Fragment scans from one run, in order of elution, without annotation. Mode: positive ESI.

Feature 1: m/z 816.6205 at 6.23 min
strong (>30%): 758.5677
medium (5-30%): 184.0730 816.6197

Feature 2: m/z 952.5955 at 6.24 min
strong (>30%): 758.5685
medium (5-30%): 184.0727 952.5935

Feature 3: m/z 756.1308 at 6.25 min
strong (>30%): 184.0727
medium (5-30%): 185.0797

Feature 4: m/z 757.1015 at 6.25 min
strong (>30%): 184.0732

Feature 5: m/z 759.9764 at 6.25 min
strong (>30%): 184.0730 185.0753
medium (5-30%): 125.0001 757.1340
weak (<5%): 86.0982 184.8504 184.9624 497.3423

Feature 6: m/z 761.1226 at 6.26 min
strong (>30%): 184.0733 185.0761
medium (5-30%): 186.0776
weak (<5%): 124.9997 758.1338

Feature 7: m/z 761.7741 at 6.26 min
strong (>30%): 184.0736 185.0765 186.0778
medium (5-30%): 187.0801 759.1353
weak (<5%): 124.9994

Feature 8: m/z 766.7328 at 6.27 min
strong (>30%): 184.0728 625.5093 758.5676
medium (5-30%): 623.5010 624.5070

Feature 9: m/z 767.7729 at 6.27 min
strong (>30%): 184.0733 758.5673 759.5712
weak (<5%): 185.0763 626.5131 760.5712

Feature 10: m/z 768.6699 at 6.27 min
strong (>30%): 184.0729 758.5669 759.5699 760.5741
medium (5-30%): 185.0761 627.5139 761.5784
weak (<5%): 599.5044

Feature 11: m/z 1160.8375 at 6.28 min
strong (>30%): 758.5645 759.5674 780.5532 781.5515 782.5699 804.5503 1160.8370
medium (5-30%): 184.0729 783.5727 805.5560

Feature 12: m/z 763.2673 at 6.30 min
strong (>30%): 184.0727 185.0764 186.0771
medium (5-30%): 187.0804 578.5321 623.4998 758.5728 759.5650 760.5705 761.5776

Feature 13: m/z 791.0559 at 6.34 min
strong (>30%): 649.5176
medium (5-30%): 184.0731 791.0518
weak (<5%): 650.5216

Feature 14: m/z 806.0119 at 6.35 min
strong (>30%): 184.0733 784.5838 785.5881
medium (5-30%): 747.5721 786.5903
weak (<5%): 185.0759

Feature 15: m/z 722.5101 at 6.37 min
strong (>30%): 359.2546 364.2586 722.5089
medium (5-30%): 581.4862 581.5073
weak (<5%): 201.1623 266.2878 283.2847 328.2608 484.3742

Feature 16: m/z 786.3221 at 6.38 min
strong (>30%): 184.0734
medium (5-30%): 185.0763
weak (<5%): 124.9999

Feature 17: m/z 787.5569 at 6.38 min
strong (>30%): 184.0739 185.0765
medium (5-30%): 186.0783
weak (<5%): 187.0809 784.5837

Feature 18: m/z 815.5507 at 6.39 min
strong (>30%): 815.5582
medium (5-30%): 184.0700 502.3214 504.3459 629.5329 630.5579 674.4239 755.4703 810.5906
weak (<5%): 628.5241

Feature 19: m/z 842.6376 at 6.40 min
strong (>30%): 784.5819
medium (5-30%): 184.0733 842.6323

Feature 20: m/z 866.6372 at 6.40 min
strong (>30%): 808.5834
medium (5-30%): 184.0728 866.6404

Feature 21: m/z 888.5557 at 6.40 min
strong (>30%): 806.5670 888.5612
medium (5-30%): 623.5078 747.4957
weak (<5%): 601.5323

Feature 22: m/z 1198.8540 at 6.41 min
strong (>30%): 806.5668 807.5671 1198.8542
medium (5-30%): 623.5004 747.4902 784.5854
weak (<5%): 748.4838 792.5950 808.5739 820.6005

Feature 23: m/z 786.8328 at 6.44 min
strong (>30%): 184.0732 185.0763
medium (5-30%): 124.9999 186.0779 784.0614

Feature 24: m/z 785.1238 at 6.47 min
strong (>30%): 184.0736
medium (5-30%): 125.0002
weak (<5%): 185.0759 782.0581

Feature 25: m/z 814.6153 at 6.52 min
strong (>30%): 814.6054
medium (5-30%): 184.0735 755.4927 810.5956
weak (<5%): 185.0748 186.0775 629.5490 756.5920 784.5715 796.5805

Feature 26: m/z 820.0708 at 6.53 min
strong (>30%): 184.0737 810.5978 811.6006
medium (5-30%): 185.0757 636.5100 760.4997 807.5643 809.5859 812.6100 820.0652

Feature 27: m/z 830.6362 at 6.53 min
strong (>30%): 772.5837
medium (5-30%): 184.0734 771.4911 830.6293
weak (<5%): 647.5012

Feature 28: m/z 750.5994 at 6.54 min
strong (>30%): 750.5961
medium (5-30%): 184.0729 364.2612 365.2636 385.2731 386.2751 387.2797 609.5178
weak (<5%): 366.2648 625.5137

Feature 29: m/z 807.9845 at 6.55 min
strong (>30%): 184.0731
medium (5-30%): 624.5038 748.4975 784.5763 785.5905
weak (<5%): 623.5062 786.5828 789.6183 796.5834 804.9961

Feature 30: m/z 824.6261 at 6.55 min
strong (>30%): 184.0729 766.5678
medium (5-30%): 185.0749
weak (<5%): 765.4682 818.5619

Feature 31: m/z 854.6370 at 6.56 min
strong (>30%): 796.5818
medium (5-30%): 184.0730 854.6367

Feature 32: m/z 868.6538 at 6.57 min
strong (>30%): 810.5970
medium (5-30%): 184.0728 868.6484

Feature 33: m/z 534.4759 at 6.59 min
strong (>30%): 519.4512
medium (5-30%): 140.1062 439.1243 446.4003 460.4200 534.4738
weak (<5%): 457.1328 517.3718

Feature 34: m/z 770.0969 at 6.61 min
strong (>30%): 184.0737 760.5849 761.5884 762.5902
medium (5-30%): 185.0767

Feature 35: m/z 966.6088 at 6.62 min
strong (>30%): 772.5864 966.6165
medium (5-30%): 184.0726
weak (<5%): 761.6022

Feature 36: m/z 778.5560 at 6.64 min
strong (>30%): 184.0730 579.5334 637.5181 760.5845 761.5875 762.5874 778.5660
weak (<5%): 185.0766

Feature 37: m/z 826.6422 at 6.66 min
strong (>30%): 766.5914 768.5858
medium (5-30%): 184.0736 707.5116
weak (<5%): 577.5234

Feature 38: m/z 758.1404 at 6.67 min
strong (>30%): 184.0723
medium (5-30%): 125.0012
weak (<5%): 739.6047

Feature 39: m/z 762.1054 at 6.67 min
strong (>30%): 184.0733 185.0759
medium (5-30%): 125.0000
weak (<5%): 86.0976 759.1457

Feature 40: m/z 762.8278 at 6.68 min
strong (>30%): 184.0734 185.0760 186.0778
medium (5-30%): 125.0000 760.1409
weak (<5%): 86.0978

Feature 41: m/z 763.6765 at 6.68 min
strong (>30%): 184.0733 185.0761 186.0775
medium (5-30%): 761.1466
weak (<5%): 187.0804

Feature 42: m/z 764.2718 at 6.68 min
strong (>30%): 184.0732 185.0758
medium (5-30%): 186.0771 579.5352 760.5823
weak (<5%): 124.9997 187.0806 761.5876

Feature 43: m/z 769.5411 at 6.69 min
strong (>30%): 760.5843 761.5876
medium (5-30%): 184.0731

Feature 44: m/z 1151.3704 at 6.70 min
strong (>30%): 760.5801 782.5645
medium (5-30%): 184.0731 723.4891 1151.3571
weak (<5%): 599.5012 783.5699

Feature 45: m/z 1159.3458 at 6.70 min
strong (>30%): 760.5815 761.5883 762.5876 1159.3408
medium (5-30%): 184.0724 763.5861 763.6149 779.5667 834.5978
weak (<5%): 798.5985

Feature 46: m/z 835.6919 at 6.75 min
strong (>30%): 184.0731 185.0756
medium (5-30%): 124.9997 832.9220
weak (<5%): 86.0976 184.9617 525.3731

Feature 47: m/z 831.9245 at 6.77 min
strong (>30%): 184.0732 810.5997 811.6025
weak (<5%): 812.6099

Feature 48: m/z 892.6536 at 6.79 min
strong (>30%): 834.6000
medium (5-30%): 184.0728 892.6492

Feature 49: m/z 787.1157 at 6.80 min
strong (>30%): 184.0736
medium (5-30%): 125.0004 784.0728
weak (<5%): 86.0982 185.0756 524.3701

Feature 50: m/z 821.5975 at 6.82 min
strong (>30%): 184.0732 810.5995
medium (5-30%): 649.5138 773.5045 808.5734 811.6028 812.6111 813.6188 814.6093
weak (<5%): 809.5881

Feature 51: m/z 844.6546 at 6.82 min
strong (>30%): 786.5991
medium (5-30%): 184.0735 844.6531

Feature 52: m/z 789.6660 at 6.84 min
strong (>30%): 184.0735 185.0764
medium (5-30%): 186.0777 787.0776
weak (<5%): 124.9995 187.0813

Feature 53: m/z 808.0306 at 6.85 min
strong (>30%): 184.0735 786.5972 787.6011
medium (5-30%): 788.6063
weak (<5%): 185.0753

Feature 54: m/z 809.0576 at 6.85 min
strong (>30%): 625.5145 749.5063 787.6039 788.6072
medium (5-30%): 146.9819 184.0732 603.5312 786.6019 789.6133
weak (<5%): 465.2391

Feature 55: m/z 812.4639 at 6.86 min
strong (>30%): 184.0741
medium (5-30%): 185.0767 186.0786
weak (<5%): 125.0001

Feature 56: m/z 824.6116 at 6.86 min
strong (>30%): 824.6083
medium (5-30%): 184.0731 765.4794
weak (<5%): 162.9575 198.0879 603.5472 619.5480 788.5895 811.5914 821.9742

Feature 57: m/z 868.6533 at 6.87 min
strong (>30%): 810.6008
medium (5-30%): 184.0729 868.6516

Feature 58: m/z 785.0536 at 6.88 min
strong (>30%): 184.0738
medium (5-30%): 185.0755 766.6566 782.6032
weak (<5%): 124.9990 186.0782 760.5720

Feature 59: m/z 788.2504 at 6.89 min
strong (>30%): 184.0731
medium (5-30%): 124.9999 185.0760
weak (<5%): 785.0683

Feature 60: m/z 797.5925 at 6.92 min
strong (>30%): 786.5989
medium (5-30%): 184.0728 625.5146 749.5064 787.6025
weak (<5%): 628.5370 788.6011 789.6141

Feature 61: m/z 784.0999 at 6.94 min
strong (>30%): 184.0734
medium (5-30%): 185.0758 724.4947 774.5892 774.6131 775.5905 775.6207 776.6013 780.5776 781.6160

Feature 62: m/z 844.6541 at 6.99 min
strong (>30%): 786.6008
medium (5-30%): 184.0734 844.6487

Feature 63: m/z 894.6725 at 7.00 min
strong (>30%): 836.6146
medium (5-30%): 184.0751 812.5211 894.6603
weak (<5%): 834.6031

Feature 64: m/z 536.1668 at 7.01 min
strong (>30%): 281.0522 415.0361 503.1194 536.1646
medium (5-30%): 221.0810 223.0646 299.0619 326.9647 503.0974 519.1414

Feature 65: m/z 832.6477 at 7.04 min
strong (>30%): 774.6000
medium (5-30%): 184.0742 506.3600 507.3656 528.3412 529.3502 649.5102 690.4598 773.4982 812.6152

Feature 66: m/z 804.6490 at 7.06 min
strong (>30%): 746.6040
medium (5-30%): 184.0729 804.6376
weak (<5%): 762.5809

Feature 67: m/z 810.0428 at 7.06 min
strong (>30%): 184.0726 750.5154 784.5817 785.5881
medium (5-30%): 579.5408 602.5226 604.5495 626.5240 651.5399 725.5095

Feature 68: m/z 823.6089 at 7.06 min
strong (>30%): 184.0737 812.6145
medium (5-30%): 651.5274 765.6133 775.5187 813.6245 814.6217
weak (<5%): 185.0759 640.5379 764.5380

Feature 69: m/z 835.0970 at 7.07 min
strong (>30%): 651.5304 775.5227
medium (5-30%): 146.9815 184.0733 629.5504 652.5330 776.5220 835.1050
weak (<5%): 491.2545 813.6209

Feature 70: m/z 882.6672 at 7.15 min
strong (>30%): 824.6133
medium (5-30%): 184.0730 882.6659
weak (<5%): 784.5779

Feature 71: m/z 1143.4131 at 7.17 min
strong (>30%): 590.4915 591.4956 762.6045
medium (5-30%): 534.5232 552.5352 574.5201 762.5728 810.6142 867.1008 1061.5559

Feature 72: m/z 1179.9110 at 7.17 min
strong (>30%): 762.5993 763.6074 784.5876 785.5781 786.5976
medium (5-30%): 784.5596 800.5937 801.6212 812.6101 834.6001

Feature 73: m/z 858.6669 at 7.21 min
strong (>30%): 800.6168
medium (5-30%): 184.0732 858.6760

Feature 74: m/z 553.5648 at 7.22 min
strong (>30%): 264.2695 265.2729 535.5281
medium (5-30%): 252.2688 253.2727 282.2799 283.2832 505.5169 517.5175
weak (<5%): 534.5258

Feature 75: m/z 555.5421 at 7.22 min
strong (>30%): 265.2723 537.5350
medium (5-30%): 264.2698 266.2749 267.2791 284.2851 519.5307 535.5296 536.5308 555.5453

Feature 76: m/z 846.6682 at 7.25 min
strong (>30%): 788.6147
medium (5-30%): 184.0737 846.6672

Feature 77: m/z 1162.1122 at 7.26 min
strong (>30%): 610.5890
medium (5-30%): 59.0629 574.5173 788.6042 789.6187 790.6053 790.6329 813.6058 814.6268 815.6616

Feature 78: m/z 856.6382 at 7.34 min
strong (>30%): 856.6415
medium (5-30%): 184.0735 798.6351
weak (<5%): 650.5878 673.5135 761.4985 796.4927 796.5178 797.5155 797.5602

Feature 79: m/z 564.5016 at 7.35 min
strong (>30%): 547.4716
medium (5-30%): 175.1125 221.1168 277.1797 473.3978 529.4646 564.5045
weak (<5%): 161.0968 203.1042 491.4174

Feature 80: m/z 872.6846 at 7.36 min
strong (>30%): 814.6326
medium (5-30%): 184.0732 872.6808

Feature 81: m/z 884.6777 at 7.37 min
strong (>30%): 826.6370
medium (5-30%): 184.0738 690.5258 701.5479 814.6340 824.5448 825.5392 884.6796

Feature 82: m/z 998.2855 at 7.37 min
strong (>30%): 998.2894
medium (5-30%): 281.0513 355.0687 371.0981 429.0858 445.1226
weak (<5%): 341.0189 503.0938 519.1548 963.2415

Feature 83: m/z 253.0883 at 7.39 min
strong (>30%): 59.0628 116.9680 195.0359
medium (5-30%): 134.9771 253.0899
weak (<5%): 88.9379 114.9537

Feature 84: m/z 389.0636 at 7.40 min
strong (>30%): 116.9687 195.0362
medium (5-30%): 371.0545 389.0648
weak (<5%): 134.9793

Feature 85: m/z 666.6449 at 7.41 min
strong (>30%): 666.6416
medium (5-30%): 311.2950 369.3483
weak (<5%): 59.0637 551.5046 631.5972 631.6369 649.5603 649.6538

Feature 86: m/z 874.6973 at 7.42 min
strong (>30%): 816.6340
medium (5-30%): 184.0729 575.5026 815.6359
weak (<5%): 577.5126 601.5213

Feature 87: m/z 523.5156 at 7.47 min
strong (>30%): 59.0628 256.2603 506.4830
medium (5-30%): 195.0320

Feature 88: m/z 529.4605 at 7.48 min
strong (>30%): 529.4670
medium (5-30%): 203.1104 217.1614 219.1715 235.1695 335.1244 473.4086 487.4369 494.5074
weak (<5%): 259.1622

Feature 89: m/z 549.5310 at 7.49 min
strong (>30%): 549.5268
medium (5-30%): 59.0632 265.2732
weak (<5%): 57.0728 195.0349 264.2679 313.2715 355.2406 489.1849

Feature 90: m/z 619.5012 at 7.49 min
strong (>30%): 619.5042
medium (5-30%): 59.0632 283.2605 284.2664 559.5294
weak (<5%): 195.0379 250.1427 455.0100 602.5464

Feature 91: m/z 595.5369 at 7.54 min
strong (>30%): 59.0620 401.1874 578.5648
medium (5-30%): 195.0376 429.9685 488.0504 517.4684 522.4307

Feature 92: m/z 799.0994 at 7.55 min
strong (>30%): 217.0177 411.0457 605.0758
medium (5-30%): 184.0721 799.1003

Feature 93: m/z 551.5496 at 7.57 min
strong (>30%): 59.0632 551.5453
medium (5-30%): 534.4529
weak (<5%): 109.0996 195.0753 221.0791 534.5132 534.5385

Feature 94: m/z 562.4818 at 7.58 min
strong (>30%): 517.4630
medium (5-30%): 545.4494

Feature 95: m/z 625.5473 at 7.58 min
strong (>30%): 237.0856 431.1077 625.5519
medium (5-30%): 59.0623 195.0325 217.0112 237.1007
weak (<5%): 207.1740

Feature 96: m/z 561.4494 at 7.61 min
strong (>30%): 561.4488
medium (5-30%): 291.1575 501.0510
weak (<5%): 59.0615 173.0817 207.1026 221.1155

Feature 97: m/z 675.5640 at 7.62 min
strong (>30%): 675.5677
medium (5-30%): 59.0630 195.0329 557.5079 615.4816 617.5235 617.5424
weak (<5%): 116.9651 429.3665 617.5715

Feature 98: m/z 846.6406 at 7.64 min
strong (>30%): 661.6130 788.6714 846.6347
medium (5-30%): 184.0733 788.6157
weak (<5%): 787.6605

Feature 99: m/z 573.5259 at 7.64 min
strong (>30%): 573.5285
medium (5-30%): 500.4464 538.4902
weak (<5%): 59.0642 123.1213 411.0514 500.4716 538.5224

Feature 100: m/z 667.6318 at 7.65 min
strong (>30%): 667.6379
medium (5-30%): 59.0633 495.2663 498.2750 611.4186
weak (<5%): 165.1674 607.3824

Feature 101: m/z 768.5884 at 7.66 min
strong (>30%): 627.5724 768.5854
medium (5-30%): 574.5230 581.5352 686.4210 686.4478
weak (<5%): 169.1928 627.5220

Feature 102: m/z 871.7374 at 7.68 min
strong (>30%): 813.6815
medium (5-30%): 184.0733 871.7349

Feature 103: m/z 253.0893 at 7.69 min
strong (>30%): 59.0627 116.9679 195.0358
medium (5-30%): 253.0898
weak (<5%): 88.9375 134.9784 152.9886

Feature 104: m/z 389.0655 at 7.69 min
strong (>30%): 195.0352
medium (5-30%): 116.9679 134.9800 371.0549 389.0655
weak (<5%): 345.0217

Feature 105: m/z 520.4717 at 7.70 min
strong (>30%): 149.0591 391.3224 447.3820 503.4440 520.4639
medium (5-30%): 107.0484 163.1147 167.0688 503.3103
weak (<5%): 184.0712

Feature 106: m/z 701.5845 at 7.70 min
strong (>30%): 701.5775
medium (5-30%): 59.0625 195.0366 439.2046 495.2778 551.3389
weak (<5%): 383.1535 495.2527 607.3870 684.6013

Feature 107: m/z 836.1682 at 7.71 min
strong (>30%): 652.5963 776.5894
medium (5-30%): 653.6033 777.5947 836.1669

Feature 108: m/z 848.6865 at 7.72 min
strong (>30%): 790.6281
medium (5-30%): 184.0725 789.5742
weak (<5%): 776.6084

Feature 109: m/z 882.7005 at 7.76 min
strong (>30%): 824.6516 882.6989
medium (5-30%): 184.0731

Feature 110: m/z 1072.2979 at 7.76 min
strong (>30%): 1072.3081
medium (5-30%): 355.0713 371.1015 429.0880 445.1217 1037.2727
weak (<5%): 281.0511 341.0184 503.1088 519.1393

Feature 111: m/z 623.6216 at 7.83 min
strong (>30%): 623.6165
medium (5-30%): 59.0627 195.0336 371.0526 606.5975
weak (<5%): 371.0797 429.1064 565.3531 565.5814 588.5648

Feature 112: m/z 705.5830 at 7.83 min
strong (>30%): 705.5778
medium (5-30%): 59.0624 429.3707 430.3827 547.4458 645.4688
weak (<5%): 445.3671 445.3903 546.4138 629.0021

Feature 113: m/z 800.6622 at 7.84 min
strong (>30%): 800.6516
medium (5-30%): 184.0730 782.6486
weak (<5%): 217.0176 253.0883 264.2649 412.0456 602.5853 620.5931 765.6592

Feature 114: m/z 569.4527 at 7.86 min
strong (>30%): 569.4515
medium (5-30%): 448.9938 509.0242 511.2889
weak (<5%): 59.0635 217.0171 313.2731 450.9701 534.5547 551.5676

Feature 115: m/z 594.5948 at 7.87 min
strong (>30%): 490.4046 577.5912 594.5912
medium (5-30%): 195.0325 487.0582 489.3879 559.5344 559.5674 577.5136 577.5436

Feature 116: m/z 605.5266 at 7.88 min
strong (>30%): 217.0182 411.0460 605.5212
medium (5-30%): 59.0624 513.3959 541.4519 569.4568 573.4996
weak (<5%): 355.2848 442.9847

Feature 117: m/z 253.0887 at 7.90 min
strong (>30%): 59.0633 116.9681 195.0362
medium (5-30%): 134.9787 253.0892
weak (<5%): 88.9377

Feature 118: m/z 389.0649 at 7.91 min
strong (>30%): 116.9675 195.0358
medium (5-30%): 371.0537 389.0666
weak (<5%): 134.9775

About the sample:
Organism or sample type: Mus musculus
Health: diabetic
Material: Plasma
Method: positive ion mode
Genotype: db/db diabetic
Title: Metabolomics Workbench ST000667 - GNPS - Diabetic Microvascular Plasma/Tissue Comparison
